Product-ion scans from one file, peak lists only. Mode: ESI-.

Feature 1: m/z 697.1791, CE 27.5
# MZ Intensity
116.928 5
59.013 100

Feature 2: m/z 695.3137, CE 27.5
# MZ Intensity
695.313 42
78.958 10
59.013 100

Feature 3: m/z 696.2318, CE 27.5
# MZ Intensity
696.229 19
463.162 31
447.115 9
329.067 12
302.112 9
301.109 100
232.062 25
179.071 14
152.011 35
135.044 14
117.034 10
114.019 54
109.029 11
108.021 19
71.013 9
70.029 22
61.987 8
59.013 10

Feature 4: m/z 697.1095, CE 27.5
# MZ Intensity
579.174 2
151.003 2
117.928 5
117.019 14
116.928 100
99.925 9
73.028 8

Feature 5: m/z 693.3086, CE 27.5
# MZ Intensity
693.308 100
675.294 6
421.202 5
338.149 6
337.145 61
271.098 11
215.108 12
200.084 3
189.092 5
147.045 9
136.048 3
135.044 96
121.029 17
109.029 56
91.054 13
69.955 4
65.038 4
59.012 4

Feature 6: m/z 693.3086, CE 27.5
# MZ Intensity
693.309 96
675.301 7
338.148 7
337.145 70
271.097 4
215.108 12
189.092 4
147.045 6
136.048 4
135.044 100
133.029 3
121.029 17
109.029 54
93.033 3
91.054 13
65.038 6
61.987 3
59.013 13

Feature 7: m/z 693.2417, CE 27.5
# MZ Intensity
693.241 86
447.115 17
429.105 15
219.139 5
204.115 5
201.129 3
163.039 5
153.018 5
152.084 2
152.011 100
151.075 3
113.023 3
109.029 12
108.021 46
101.023 3
85.028 4
71.013 5
59.013 3

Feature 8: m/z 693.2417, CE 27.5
# MZ Intensity
657.388 5
495.333 6
265.145 14
224.065 5
223.061 100
205.050 11
193.087 7
190.027 9
179.071 5
178.063 6
175.003 4
165.055 5
164.047 50
163.040 7
149.024 56
121.029 9
61.987 7
59.013 4

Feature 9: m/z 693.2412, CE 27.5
# MZ Intensity
693.241 100
675.273 4
447.115 15
429.104 12
263.129 3
219.139 5
204.116 6
163.039 6
153.018 5
152.011 90
113.024 3
109.029 10
108.021 47
101.023 4
85.029 4
71.013 7
61.987 3
59.013 5

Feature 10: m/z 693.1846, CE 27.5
# MZ Intensity
546.135 11
545.131 100
426.092 8
425.089 98
365.067 9
336.060 4
335.057 41
307.062 10
306.053 6
305.046 8
217.014 4
215.035 4
187.039 4
185.024 3
173.024 7
117.034 19
61.987 7
59.013 5

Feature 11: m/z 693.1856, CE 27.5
# MZ Intensity
603.200 67
602.197 29
601.194 7
573.189 7
546.135 13
545.131 100
456.103 5
455.100 35
440.139 8
439.134 11
438.131 8
425.122 5
424.114 5
396.120 5
335.057 23
307.062 7
173.024 6
117.034 13

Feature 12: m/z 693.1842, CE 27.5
# MZ Intensity
546.135 14
545.131 100
455.100 18
426.092 12
425.089 98
365.068 8
335.057 29
307.062 14
306.054 7
305.046 8
223.061 7
217.014 5
189.019 6
173.024 7
117.034 22
71.013 6
61.987 7
59.013 9

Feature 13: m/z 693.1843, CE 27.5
# MZ Intensity
546.136 14
545.131 92
426.093 10
425.089 100
365.067 10
335.057 24
307.062 10
306.054 7
305.046 8
217.014 4
215.035 4
189.019 4
185.024 4
173.024 6
117.034 19
71.013 4
61.987 8
59.013 8

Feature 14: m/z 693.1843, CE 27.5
# MZ Intensity
546.136 14
545.131 92
426.093 10
425.089 100
365.067 10
335.057 24
307.062 10
306.054 7
305.046 8
217.014 4
215.035 4
189.019 4
185.024 4
173.024 6
117.034 19
71.013 4
61.987 8
59.013 8

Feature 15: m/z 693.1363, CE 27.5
# MZ Intensity
98.955 2
96.959 100
79.956 3

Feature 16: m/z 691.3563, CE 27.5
# MZ Intensity
415.147 46
398.139 9
397.136 100
294.216 9
293.213 100
275.202 26
235.170 22
235.082 14
125.024 15
119.034 9
113.024 19
101.023 36
89.023 34
87.008 11
85.028 9
73.028 8
71.013 45
59.013 49

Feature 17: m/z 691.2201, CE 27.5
# MZ Intensity
691.218 12
352.091 10
351.088 100
339.124 4
285.041 3
217.051 9
201.019 5
199.040 4
175.040 4
173.061 4
149.060 6
149.024 3
133.029 4
131.049 4
107.049 4
105.070 2
96.959 5
59.013 2

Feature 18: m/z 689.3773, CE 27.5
# MZ Intensity
689.376 100
645.387 4
601.398 5
163.040 4
127.039 8
113.024 9
111.044 16
101.023 18
96.959 13
89.023 6
87.008 8
85.028 11
83.049 15
83.013 5
73.028 7
71.013 22
61.987 10
59.013 19

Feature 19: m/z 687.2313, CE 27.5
# MZ Intensity
687.233 7
586.202 7
585.199 45
544.191 5
543.188 38
382.139 10
381.135 100
380.127 12
363.125 6
325.072 5
319.062 3
307.062 8
227.035 4
125.024 6
101.023 4
99.044 6
59.013 9
57.033 23

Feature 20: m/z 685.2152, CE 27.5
# MZ Intensity
641.227 6
438.165 13
437.161 100
419.151 7
367.119 14
366.111 7
324.061 2
323.057 19
311.057 5
59.013 3

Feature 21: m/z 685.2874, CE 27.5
# MZ Intensity
298.081 8
297.077 100
223.061 16
187.040 8
175.040 24
164.047 8
161.024 50
149.024 12
148.016 10
147.045 8
137.024 18
135.044 34
125.024 27
121.029 12
109.029 11
93.034 9
71.013 6
59.013 7

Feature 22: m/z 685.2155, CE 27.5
# MZ Intensity
641.226 6
438.165 12
437.161 100
419.151 8
367.119 3
366.111 6
365.104 6
297.077 5
296.069 14
295.062 12
294.055 3
282.055 3
267.066 3
202.027 3
101.023 4
73.028 5
71.013 7
59.013 12

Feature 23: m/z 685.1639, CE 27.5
# MZ Intensity
596.169 4
595.167 23
459.117 2
151.003 9
137.024 3
135.044 5
88.987 100
60.992 15
59.013 2

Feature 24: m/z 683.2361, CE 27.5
# MZ Intensity
683.235 100
367.104 92
315.124 52
223.061 19
205.051 84
193.087 15
191.035 20
190.027 75
176.011 16
175.003 29
164.048 16
149.024 18
135.044 90
121.029 21
109.029 35
91.054 11
71.013 12
59.013 16

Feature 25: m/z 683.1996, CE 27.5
# MZ Intensity
623.379 7
623.217 7
521.219 14
520.213 9
479.340 13
479.173 21
461.330 6
450.169 8
436.149 11
435.146 100
365.103 12
364.097 8
351.088 13
311.057 19
165.055 11
137.060 13
61.987 7
59.013 29

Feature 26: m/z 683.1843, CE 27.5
# MZ Intensity
683.177 5
593.153 10
581.152 6
539.142 12
285.041 6
284.034 4
152.011 2
151.003 2
138.027 3
137.024 100
125.024 3
108.021 2
101.023 3
93.034 32
88.987 15
71.013 4
59.013 3
57.033 6

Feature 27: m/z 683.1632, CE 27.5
# MZ Intensity
546.134 7
545.131 49
426.092 5
425.089 39
365.067 4
335.057 10
307.062 4
305.045 2
209.119 3
173.024 3
138.027 3
137.024 100
117.034 7
94.037 2
93.034 85
71.013 2
61.987 3
59.013 5

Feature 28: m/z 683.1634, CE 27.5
# MZ Intensity
546.135 12
545.131 100
455.099 7
426.092 7
425.089 66
365.068 7
335.057 34
307.062 8
306.054 5
305.046 7
215.035 4
185.024 4
173.024 7
137.024 5
117.034 15
116.928 4
93.034 7
59.013 4

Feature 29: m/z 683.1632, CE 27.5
# MZ Intensity
546.134 7
545.131 49
426.092 5
425.089 39
365.067 4
335.057 10
307.062 4
305.045 2
209.119 3
173.024 3
138.027 3
137.024 100
117.034 7
94.037 2
93.034 85
71.013 2
61.987 3
59.013 5

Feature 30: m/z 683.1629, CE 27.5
# MZ Intensity
546.135 15
545.131 91
426.092 11
425.089 100
365.067 9
335.057 32
307.061 10
306.054 5
305.046 7
217.014 4
215.035 5
187.040 4
173.024 7
137.024 4
117.034 18
103.003 4
93.034 6
59.013 4

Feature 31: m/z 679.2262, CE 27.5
# MZ Intensity
679.225 36
622.187 9
621.184 69
501.125 9
271.062 54
223.061 17
177.019 8
164.048 10
151.003 100
149.024 10
125.024 11
119.049 47
107.013 24
83.013 9
71.013 9
65.002 15
61.987 7
59.013 16

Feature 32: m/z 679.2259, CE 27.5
# MZ Intensity
679.224 100
271.062 15
193.050 24
152.011 94
151.003 26
135.045 7
134.037 19
125.024 22
119.049 14
113.024 7
109.029 16
108.021 62
107.013 8
101.023 9
85.028 10
71.013 16
61.987 12
59.013 21

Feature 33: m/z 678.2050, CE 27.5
# MZ Intensity
678.208 2
580.178 5
579.173 31
459.115 2
271.062 15
177.019 2
151.003 21
119.050 7
107.013 4
99.019 8
99.008 4
98.955 7
98.024 13
97.959 2
96.959 100
79.956 3
78.958 2
65.002 2

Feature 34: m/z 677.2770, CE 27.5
# MZ Intensity
677.278 19
608.208 10
353.139 10
340.128 6
339.124 64
338.113 12
337.109 100
336.101 12
270.055 5
227.071 9
201.056 41
187.039 7
173.060 27
161.024 6
149.060 34
135.044 23
109.029 25
59.013 6

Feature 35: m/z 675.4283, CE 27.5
# MZ Intensity
59.013 100

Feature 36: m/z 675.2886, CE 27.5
# MZ Intensity
615.268 19
575.272 14
175.024 6
174.017 100
163.061 6
156.006 49
115.003 10
113.995 38
111.008 9
101.023 6
99.008 15
96.959 19
89.023 4
87.008 4
83.013 4
72.992 4
71.013 9
59.013 9

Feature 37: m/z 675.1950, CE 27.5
# MZ Intensity
632.206 9
631.204 58
630.395 7
409.130 49
394.106 14
339.088 9
324.065 7
210.121 16
209.118 25
125.024 10
113.024 10
101.023 36
89.023 8
85.028 8
83.013 15
73.028 43
71.013 47
59.013 100

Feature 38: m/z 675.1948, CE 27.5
# MZ Intensity
539.160 3
497.182 3
469.189 3
428.144 13
427.140 100
413.121 5
412.117 39
367.081 3
341.067 4
313.072 5
312.064 3
295.061 4
283.061 3
125.024 4
101.023 3
96.959 9
71.013 4
59.012 5

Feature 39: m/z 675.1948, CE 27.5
# MZ Intensity
631.372 4
477.324 3
428.144 11
427.141 100
413.121 4
412.117 37
383.114 3
355.083 4
341.067 5
327.052 6
313.072 7
299.056 5
295.062 4
121.029 3
101.024 3
89.023 4
71.013 5
59.013 8

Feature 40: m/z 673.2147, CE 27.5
# MZ Intensity
629.391 6
614.198 17
613.194 100
475.308 3
409.130 16
408.122 10
407.114 9
394.106 6
393.099 17
389.103 3
379.120 4
365.104 15
347.093 6
335.093 3
109.065 3
101.023 3
71.013 5
59.013 16

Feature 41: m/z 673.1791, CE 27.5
# MZ Intensity
629.393 5
558.172 3
557.168 20
396.118 11
395.114 100
377.104 4
253.093 3
227.129 9
209.118 68
163.112 3
109.065 3
101.023 4
89.023 2
85.028 2
83.049 3
72.992 4
71.013 9
59.013 7

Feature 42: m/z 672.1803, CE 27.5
# MZ Intensity
61.987 100

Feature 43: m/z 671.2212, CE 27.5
# MZ Intensity
671.220 100
545.261 3
447.114 7
429.105 9
315.072 3
163.040 4
153.019 7
152.011 86
137.024 4
113.023 3
109.029 8
108.021 45
101.023 4
89.023 4
85.028 5
71.013 7
61.987 3
59.013 16

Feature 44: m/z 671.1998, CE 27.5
# MZ Intensity
611.216 4
509.146 2
366.107 10
365.104 100
351.084 6
350.080 58
349.072 3
335.057 2
322.085 5
321.077 5
307.062 2
293.083 4
125.024 24
101.023 12
99.044 39
59.013 5
57.033 56

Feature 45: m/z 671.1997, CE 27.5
# MZ Intensity
627.375 4
571.182 6
410.133 12
409.130 100
395.110 3
394.107 25
378.111 5
366.111 3
287.225 3
223.061 5
164.047 2
149.024 3
101.023 3
99.008 35
71.013 5
61.987 4
59.013 8

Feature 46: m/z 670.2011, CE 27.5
# MZ Intensity
223.061 4
61.987 100
59.013 2

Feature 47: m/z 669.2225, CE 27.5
# MZ Intensity
669.221 100
617.802 17
547.137 23
367.104 79
301.109 60
223.061 26
205.050 80
191.035 16
190.027 69
179.071 29
175.003 22
164.047 17
149.024 18
147.045 17
135.044 39
121.029 22
71.013 16
59.013 33

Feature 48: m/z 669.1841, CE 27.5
# MZ Intensity
567.152 5
525.141 4
421.167 17
364.092 11
363.088 100
349.068 7
348.065 67
347.057 7
319.062 10
304.075 3
291.067 8
215.035 3
148.016 6
125.024 21
101.024 9
99.044 33
59.013 3
57.033 49

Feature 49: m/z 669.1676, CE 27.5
# MZ Intensity
579.172 3
271.062 2
151.003 3
88.987 100
60.992 15

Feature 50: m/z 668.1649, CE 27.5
# MZ Intensity
546.135 12
545.131 100
426.092 7
425.089 73
365.067 11
335.057 34
307.062 8
306.054 4
305.046 6
217.015 3
215.035 4
173.024 5
152.011 8
122.024 6
117.034 14
108.021 4
71.013 4
59.013 4

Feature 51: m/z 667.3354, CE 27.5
# MZ Intensity
577.156 5
282.143 8
281.140 100
237.150 17
219.139 3
207.139 3
201.128 7
189.128 5
171.118 15
123.081 15
121.065 3
111.044 3
89.023 2
87.008 6
83.049 4
71.013 5
59.013 5
57.033 5

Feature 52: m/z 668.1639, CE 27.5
# MZ Intensity
668.164 100
546.135 11
545.131 78
443.099 13
425.088 9
383.078 16
365.067 15
353.067 30
335.056 9
297.077 17
210.085 10
209.082 26
194.058 8
161.024 9
122.024 20
117.034 10
88.987 31
59.013 9

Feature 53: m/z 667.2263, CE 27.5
# MZ Intensity
545.132 13
523.219 3
419.172 4
353.067 3
223.061 2
210.085 5
209.082 100
194.058 37
191.071 5
179.035 31
176.048 14
161.024 18
151.039 3
149.024 2
88.987 2
71.013 3
61.987 3
59.013 8

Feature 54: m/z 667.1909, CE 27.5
# MZ Intensity
667.183 9
523.147 3
401.109 3
152.011 8
125.024 3
122.032 4
121.029 100
108.021 5
101.023 4
71.013 2
59.013 3
57.033 13

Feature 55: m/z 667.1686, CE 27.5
# MZ Intensity
546.135 13
545.131 100
426.092 9
425.089 90
365.067 9
336.060 4
335.057 36
307.062 8
306.053 5
305.046 6
217.014 4
215.035 4
189.019 3
187.040 3
185.024 3
173.024 6
121.029 4
117.034 15

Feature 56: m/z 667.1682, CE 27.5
# MZ Intensity
667.167 10
546.134 12
545.131 100
455.100 21
425.089 22
365.067 5
335.057 31
307.062 8
306.053 5
305.046 5
241.014 7
215.035 7
197.024 5
189.019 4
173.024 9
121.029 4
117.034 14
59.013 4

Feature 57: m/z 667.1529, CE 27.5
# MZ Intensity
269.046 3
88.987 100
60.992 15

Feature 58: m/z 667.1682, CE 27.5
# MZ Intensity
546.135 11
545.131 84
455.099 9
426.092 10
425.089 100
365.067 8
335.057 23
307.061 10
306.053 5
305.046 7
217.014 3
215.035 4
189.019 3
187.040 3
173.024 5
117.034 17
61.987 3
59.013 5

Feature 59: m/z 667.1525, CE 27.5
# MZ Intensity
578.161 5
577.157 29
413.088 8
311.057 3
294.050 2
293.046 23
122.024 3
88.987 100
60.992 15
59.013 3

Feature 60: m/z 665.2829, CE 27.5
# MZ Intensity
621.184 14
402.151 8
401.146 88
281.140 100
271.062 10
269.104 10
237.150 54
189.128 9
171.117 24
161.045 9
151.003 18
123.081 23
119.049 9
113.024 8
101.023 13
71.013 16
59.013 11
57.033 8

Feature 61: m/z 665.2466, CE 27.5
# MZ Intensity
261.061 10
194.090 3
193.087 70
178.063 50
163.040 50
161.045 5
143.035 3
135.044 5
117.018 5
113.024 8
101.023 15
99.008 100
85.029 5
73.028 19
71.013 8
68.997 40
61.987 4
59.013 9

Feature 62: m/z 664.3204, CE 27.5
# MZ Intensity
61.987 100

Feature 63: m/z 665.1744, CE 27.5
# MZ Intensity
622.188 14
621.184 100
579.173 18
561.163 12
501.127 9
272.065 5
271.062 65
187.040 5
177.019 9
151.003 98
145.029 6
125.024 6
119.049 51
107.013 24
93.034 7
83.013 9
65.002 13
59.013 7

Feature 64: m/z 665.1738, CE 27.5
# MZ Intensity
622.186 14
621.184 100
501.126 19
272.066 4
271.062 47
227.071 3
187.040 2
177.019 6
165.019 4
152.006 3
151.003 79
145.029 5
125.024 4
119.049 32
107.013 18
93.034 5
83.013 6
65.002 10

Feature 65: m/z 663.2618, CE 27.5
# MZ Intensity
663.254 100
645.248 26
501.192 41
458.138 20
457.129 24
445.131 40
409.128 16
339.124 36
338.117 11
337.109 10
323.130 14
257.083 16
255.068 10
149.060 19
135.045 56
121.029 19
109.028 29
59.013 11

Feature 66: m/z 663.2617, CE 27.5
# MZ Intensity
663.262 100
594.192 10
340.128 9
339.124 86
337.109 12
336.101 12
323.129 34
295.135 10
270.054 49
201.092 14
189.092 18
173.060 9
161.024 9
149.060 13
147.044 11
135.045 37
121.029 12
109.029 27

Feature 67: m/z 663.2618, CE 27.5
# MZ Intensity
663.262 100
594.191 10
340.126 8
339.124 77
337.108 11
336.100 12
323.129 22
295.135 11
270.054 58
201.092 9
201.056 10
189.092 12
173.060 9
149.060 10
135.045 33
121.029 10
109.029 21
59.013 10

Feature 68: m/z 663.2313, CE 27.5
# MZ Intensity
663.231 100
500.168 3
485.146 7
429.119 10
417.158 4
339.124 6
325.072 9
311.056 4
283.062 6
223.061 4
135.045 5
125.024 5
113.024 4
101.023 5
96.959 4
71.013 8
61.987 4
59.013 9

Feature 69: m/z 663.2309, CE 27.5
# MZ Intensity
663.231 92
543.173 19
271.062 50
177.019 10
169.014 4
165.019 4
152.007 4
151.003 100
145.029 6
125.024 8
119.049 45
116.928 10
107.013 25
93.034 7
83.013 9
65.002 16
61.987 7
59.013 6

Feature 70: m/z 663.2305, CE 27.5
# MZ Intensity
663.231 100
619.332 4
431.136 4
413.125 3
358.071 3
327.088 5
323.057 4
312.064 14
311.057 6
193.050 6
134.037 5
121.029 14
101.024 5
89.023 4
85.029 3
71.013 9
61.987 4
59.013 14

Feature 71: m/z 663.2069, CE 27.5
# MZ Intensity
579.173 13
271.062 5
151.003 6
119.049 2
84.019 4
84.008 4
83.024 100
82.953 7

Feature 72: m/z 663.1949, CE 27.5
# MZ Intensity
663.193 6
546.135 15
545.131 100
426.092 11
425.089 91
365.067 6
335.057 26
307.062 8
305.046 5
195.066 6
173.024 5
165.019 4
117.055 6
117.034 14
101.023 5
96.959 6
71.013 6
59.013 11

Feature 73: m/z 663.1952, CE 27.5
# MZ Intensity
619.333 3
619.205 4
573.190 7
194.054 4
193.050 100
175.040 11
160.016 8
149.060 6
135.039 3
134.037 74
117.034 5
113.024 2
101.024 3
85.028 2
73.028 2
71.013 5
61.987 2
59.013 11

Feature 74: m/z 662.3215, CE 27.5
# MZ Intensity
662.320 100
572.189 5
438.204 5
293.151 10
257.130 12
249.161 8
222.124 7
213.139 5
180.066 18
163.040 6
155.082 12
129.103 17
127.051 18
119.049 13
93.034 5
71.013 8
61.987 11
59.013 11

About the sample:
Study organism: Ormosia hosiei
Instrument: Q Exactive
Project: Reference metabolome of Ormosia hosiei, several tissues, redundant spectra removed
